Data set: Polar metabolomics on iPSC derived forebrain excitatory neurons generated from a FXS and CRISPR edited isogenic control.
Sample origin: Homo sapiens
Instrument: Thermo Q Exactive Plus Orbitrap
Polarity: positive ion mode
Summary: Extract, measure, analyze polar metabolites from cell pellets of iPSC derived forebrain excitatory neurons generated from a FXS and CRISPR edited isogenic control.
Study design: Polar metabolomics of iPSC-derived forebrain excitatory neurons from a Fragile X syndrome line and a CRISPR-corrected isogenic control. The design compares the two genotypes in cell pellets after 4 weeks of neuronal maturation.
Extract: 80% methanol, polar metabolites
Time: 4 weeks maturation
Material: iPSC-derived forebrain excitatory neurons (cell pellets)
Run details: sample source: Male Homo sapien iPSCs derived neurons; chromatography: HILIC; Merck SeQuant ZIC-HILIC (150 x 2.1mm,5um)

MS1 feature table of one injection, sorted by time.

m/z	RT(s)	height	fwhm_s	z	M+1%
169.170	859	1.9e4	13	-	-
127.098	860	6.2e4	70	-	-
235.080	860	2.5e4	16	-	-
124.041	861	9.6e4	19	-	-
238.144	861	2.1e4	13	-	-
97.085	861	1.8e4	10	-	-
238.180	863	2.8e4	19	-	-
142.052	863	2.5e4	15	-	-
398.830	863	2.0e4	15	-	-
96.056	863	1.9e4	13	-	-
314.269	863	1.9e4	7	-	-
197.017	863	1.7e4	17	-	-
195.113	863	1.6e4	13	-	-
95.061	864	3.8e5	6	-	-
120.091	864	3.8e4	26	-	-
167.107	864	2.7e4	29	-	-
85.051	864	2.1e4	7	-	-
195.968	866	2.2e4	17	-	-
275.175	866	1.9e4	28	-	-
167.093	866	1.6e4	13	-	-
118.082	867	6.6e4	20	-	-
88.073	867	3.3e4	125	-	-
197.129	867	2.7e4	35	-	-
71.069	867	2.6e4	46	-	-
140.070	869	2.2e4	19	-	-
222.112	870	4.0e4	64	-	-
156.150	870	2.5e4	136	-	-
179.118	870	2.0e4	20	-	-
126.128	870	2.0e4	17	-	-
219.983	872	3.1e4	97	-	-
129.070	872	2.4e4	35	-	-
107.049	872	2.2e4	68	-	-
199.108	872	2.0e4	7	-	-
183.102	872	1.8e4	22	-	-
95.061	873	4.1e5	15	-	-
70.066	873	2.5e5	71	-	-
115.055	873	2.6e4	112	-	-
163.098	873	2.6e4	22	-	-
365.105	873	2.4e4	77	-	-
170.129	873	2.0e4	15	-	-
170.093	873	1.7e4	16	-	-
159.100	875	2.6e4	102	-	-
234.149	875	2.5e4	61	-	-
228.123	875	1.8e4	13	-	-
74.091	876	5.5e4	10	-	-
74.104	876	4.0e4	15	-	-
135.077	876	2.4e4	16	-	-
126.103	876	1.7e4	13	-	-
124.041	877	1.1e5	33	-	-
118.083	877	7.5e4	30	-	-
181.031	877	2.5e4	33	-	-
77.071	877	2.0e4	17	-	-
509.006	877	1.9e4	12	-	-
239.106	879	3.3e4	44	-	-
198.087	879	3.0e4	7	-	-
326.280	879	2.3e4	23	-	-
173.129	880	2.3e4	22	-	-
171.117	880	2.0e4	26	-	-
98.985	880	2.0e4	9	-	-
164.070	880	1.7e4	17	-	-
105.074	882	2.9e4	22	-	-
108.056	882	2.7e4	58	-	-
251.070	882	2.6e4	51	-	-
186.149	882	2.5e4	16	-	-
180.904	882	2.3e4	12	-	-
227.200	882	2.2e4	25	-	-
146.154	882	2.0e4	28	-	-
187.108	882	1.8e4	17	-	-
235.080	883	2.4e4	12	-	-
196.170	883	2.4e4	78	-	-
85.051	883	2.1e4	22	-	-
134.081	885	2.4e4	17	-	-
158.137	885	2.0e4	16	-	-
124.938	886	3.2e4	142	-	-
232.169	886	2.9e4	115	-	-
405.200	886	2.1e4	9	-	-
241.216	886	2.0e4	17	-	-
140.070	886	2.0e4	10	-	-
206.190	886	1.8e4	19	-	-
238.144	888	2.1e4	20	-	-
141.051	889	1.6e5	302	-	-
244.902	889	2.2e4	26	-	-
121.101	889	2.0e4	22	-	-
167.082	889	2.0e4	9	-	-
86.097	890	3.1e5	19	-	-
177.127	890	2.6e4	12	-	-
297.242	890	2.6e4	20	-	-
133.097	890	2.5e4	25	-	-
260.880	890	2.3e4	10	-	-
199.170	890	2.0e4	19	-	-
126.128	890	1.6e4	12	-	-
100.112	892	4.5e5	7	-	-
155.107	892	3.1e4	118	-	-
276.975	892	3.0e4	71	-	-
185.128	892	2.1e4	15	-	-
220.170	892	2.1e4	17	-	-
229.235	893	2.7e4	32	-	-
198.124	893	1.9e4	12	-	-
118.082	895	5.6e4	65	-	-
120.091	895	3.7e4	33	-	-
118.093	895	2.1e4	16	-	-
209.165	895	1.7e4	10	-	-
123.092	898	2.7e4	51	-	-
84.056	898	2.6e4	64	-	-
189.123	898	2.6e4	119	-	-
285.181	898	2.3e4	28	-	-
203.956	898	2.2e4	10	-	-
97.065	898	2.1e4	12	-	-
183.169	898	1.8e4	19	-	-
222.966	898	1.6e4	16	-	-
175.131	899	1.7e4	12	-	-
198.001	901	2.7e4	30	-	-
198.007	901	2.2e4	16	-	-
133.105	901	1.9e4	13	-	-
137.107	901	1.8e4	33	-	-
136.065	901	1.8e4	9	-	-
209.154	902	2.8e4	49	-	-
134.081	902	2.5e4	7	-	-
123.117	902	2.0e4	12	-	-
170.093	902	1.7e4	10	-	-
194.154	904	2.3e4	10	-	-
118.091	905	6.3e4	96	-	-
146.154	905	2.7e4	20	-	-
227.102	905	2.5e4	28	-	-
133.086	905	2.3e4	29	-	-
335.196	905	1.9e4	23	-	-
159.076	905	1.6e4	7	-	-
142.052	906	2.6e4	39	-	-
212.082	906	2.4e4	17	-	-
228.123	906	2.3e4	12	-	-
167.081	906	1.7e4	12	-	-
84.064	906	1.7e4	16	-	-
235.080	909	2.3e4	52	-	-
220.170	909	2.2e4	28	-	-
200.128	909	1.9e4	12	-	-
203.107	909	1.7e4	9	-	-
177.127	911	2.7e4	13	-	-
87.100	911	2.4e4	97	-	-
204.007	911	2.1e4	29	-	-
126.103	911	2.0e4	12	-	-
290.269	911	1.9e4	12	-	-
100.112	912	4.4e5	19	-	-
113.060	912	3.3e4	144	-	-
120.056	912	3.0e4	112	-	-
105.074	912	2.4e4	15	-	-
398.265	912	2.2e4	10	-	-
140.071	912	2.2e4	30	-	-
121.065	912	2.2e4	9	-	-
213.148	912	2.0e4	7	-	-
130.032	912	1.9e4	17	-	-
212.085	914	5.5e4	74	-	-
227.200	914	2.6e4	20	-	-
241.216	914	2.2e4	16	-	-
196.170	914	2.1e4	20	-	-
95.061	915	4.1e5	10	-	-
124.041	915	1.0e5	20	-	-
118.082	915	6.4e4	17	-	-
187.108	915	2.5e4	13	-	-
188.092	915	2.1e4	15	-	-
164.115	915	1.8e4	9	-	-
300.217	915	1.7e4	13	-	-
85.051	917	2.4e4	20	-	-
139.075	917	2.3e4	57	-	-
260.880	917	2.3e4	16	-	-
275.175	917	2.1e4	17	-	-
93.070	917	1.9e4	13	-	-
212.109	917	1.6e4	13	-	-
181.122	918	3.0e4	41	-	-
203.184	920	2.5e4	55	-	-
226.904	920	2.3e4	29	-	-
238.180	921	2.7e4	103	-	-
96.056	921	2.3e4	17	-	-
108.081	921	1.9e4	23	-	-
184.133	922	2.6e4	65	-	-
223.169	922	1.9e4	15	-	-
119.093	922	1.7e4	12	-	-
182.118	924	2.4e4	49	-	-
203.107	924	2.3e4	13	-	-
314.269	924	2.3e4	44	-	-
185.128	925	2.5e4	30	-	-
188.107	925	2.4e4	38	-	-
129.070	925	2.3e4	42	-	-
185.117	925	1.9e4	22	-	-
100.112	927	4.5e5	16	-	-
131.082	927	2.8e4	33	-	-
206.190	927	2.2e4	15	-	-
95.061	928	4.1e5	12	-	-
120.090	928	3.4e4	6	-	-
153.066	928	2.4e4	48	-	-
222.966	928	2.1e4	13	-	-
108.056	930	2.5e4	44	-	-
187.108	930	2.3e4	12	-	-
235.181	930	2.0e4	10	-	-
147.055	930	1.8e4	20	-	-
221.932	930	1.8e4	20	-	-
200.165	930	1.7e4	17	-	-
197.129	931	3.4e4	49	-	-
261.121	931	2.2e4	17	-	-
226.936	931	1.7e4	15	-	-
83.050	933	3.3e4	141	-	-
